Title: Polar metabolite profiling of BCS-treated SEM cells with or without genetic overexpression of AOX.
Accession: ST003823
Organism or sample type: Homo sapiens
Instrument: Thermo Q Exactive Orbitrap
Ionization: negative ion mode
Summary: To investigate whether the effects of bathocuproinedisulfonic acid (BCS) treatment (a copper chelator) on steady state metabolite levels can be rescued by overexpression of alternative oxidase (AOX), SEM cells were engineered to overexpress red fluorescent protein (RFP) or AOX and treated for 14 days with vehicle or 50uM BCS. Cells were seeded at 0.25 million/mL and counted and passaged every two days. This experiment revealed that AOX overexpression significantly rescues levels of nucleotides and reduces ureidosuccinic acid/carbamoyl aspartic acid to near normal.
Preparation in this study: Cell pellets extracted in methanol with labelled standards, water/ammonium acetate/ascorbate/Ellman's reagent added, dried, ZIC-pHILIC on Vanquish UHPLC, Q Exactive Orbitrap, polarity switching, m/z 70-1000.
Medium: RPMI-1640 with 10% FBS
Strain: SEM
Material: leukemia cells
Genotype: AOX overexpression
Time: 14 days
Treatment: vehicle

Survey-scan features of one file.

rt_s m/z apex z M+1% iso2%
6 166.054 4.7e5 - - -
7 394.965 8.5e5 1 14 7
7 257.981 1.5e5 - - -
7 306.985 7.5e4 - - -
30 87.045 3.2e5 - - -
45 279.233 1.3e5 1 18 -
45 282.252 7.6e4 - - -
50 195.906 7.6e4 - - -
53 116.928 3.0e5 - - -
58 272.883 1.6e5 - - -
58 194.906 4.7e5 - - -
64 166.054 4.7e5 - - -
66 121.029 7.2e5 - - -
66 167.038 5.6e4 - - -
91 166.054 4.8e5 - - -
95 166.054 5.0e5 - - -
98 135.945 3.1e5 - - -
103 865.509 3.6e5 - - -
103 819.522 3.2e5 1 49 -
103 867.523 2.3e5 1 47 -
103 773.539 1.9e5 - - -
103 821.536 1.8e5 1 53 -
103 647.249 1.4e5 1 37 -
103 167.038 6.7e4 - - -
103 675.283 5.9e4 - - -
104 534.302 2.9e5 1 35 -
104 465.305 2.0e5 1 29 -
104 581.372 7.6e4 2 50 -
105 747.521 8.9e5 - - -
105 775.555 4.5e5 - - -
105 866.512 1.9e5 - - -
105 619.219 1.1e5 - - -
105 314.132 9.0e4 - - -
105 745.505 8.7e4 - - -
105 594.380 7.8e4 2 98 -
105 645.233 6.7e4 - - -
105 508.255 6.0e4 - - -
105 496.219 5.9e4 - - -
106 484.305 1.3e6 1 26 4
106 456.274 2.0e5 - - -
106 473.282 1.9e5 - - -
106 506.271 6.0e4 - - -
106 883.540 1.1e6 1 55 -
106 834.532 9.4e5 1 57 -
106 836.550 8.9e5 1 48 -
106 786.534 7.5e5 1 44 -
106 810.533 6.4e5 1 49 -
106 838.567 6.2e5 1 53 -
106 861.556 6.0e5 1 58 -
106 812.549 5.9e5 1 47 -
106 327.190 5.6e5 - - -
106 864.575 3.6e5 - - -
106 913.585 3.2e5 - - -
106 98.398 3.0e5 - - -
106 87.619 2.2e5 - - -
106 774.539 2.2e5 - - -
106 341.196 1.7e5 - - -
106 353.216 1.3e5 - - -
106 463.767 9.1e4 - - -
106 341.004 9.0e4 - - -
106 915.598 7.6e4 - - -
106 468.188 5.8e4 - - -
107 434.309 5.2e5 1 21 -
107 393.769 4.1e5 - - -
108 284.259 1.3e6 1 21 -
108 312.291 1.1e6 - - -
108 749.193 7.7e5 - - -
108 748.531 7.1e5 1 38 -
108 760.519 7.1e5 1 51 -
108 863.571 7.1e5 - - -
108 626.273 7.0e5 1 35 -
108 298.943 3.3e5 - - -
108 858.529 2.4e5 - - -
108 752.562 2.4e5 - - -
108 438.991 1.6e5 - - -
108 337.185 1.3e5 - - -
108 282.252 9.6e4 - - -
109 735.175 1.2e6 1 39 -
109 750.550 1.1e6 1 44 -
109 764.528 9.0e5 1 58 -
109 183.011 8.7e5 - - -
109 722.516 7.6e5 1 56 -
109 742.542 6.2e5 - - -
109 309.153 5.5e5 - - -
109 328.286 4.2e5 - - -
109 282.280 3.9e5 - - -
109 313.294 2.8e5 - - -
109 716.527 2.6e5 - - -
109 536.503 2.5e5 - - -
109 738.510 2.1e5 - - -
110 269.248 4.9e5 - - -
110 241.217 3.8e5 - - -
110 281.248 8.0e5 - - -
110 721.159 7.3e5 - - -
110 94.114 6.8e5 - - -
110 363.978 4.8e5 - - -
110 844.576 4.7e5 - - -
110 819.563 4.0e5 - - -
110 743.546 3.9e5 - - -
110 871.595 3.6e5 - - -
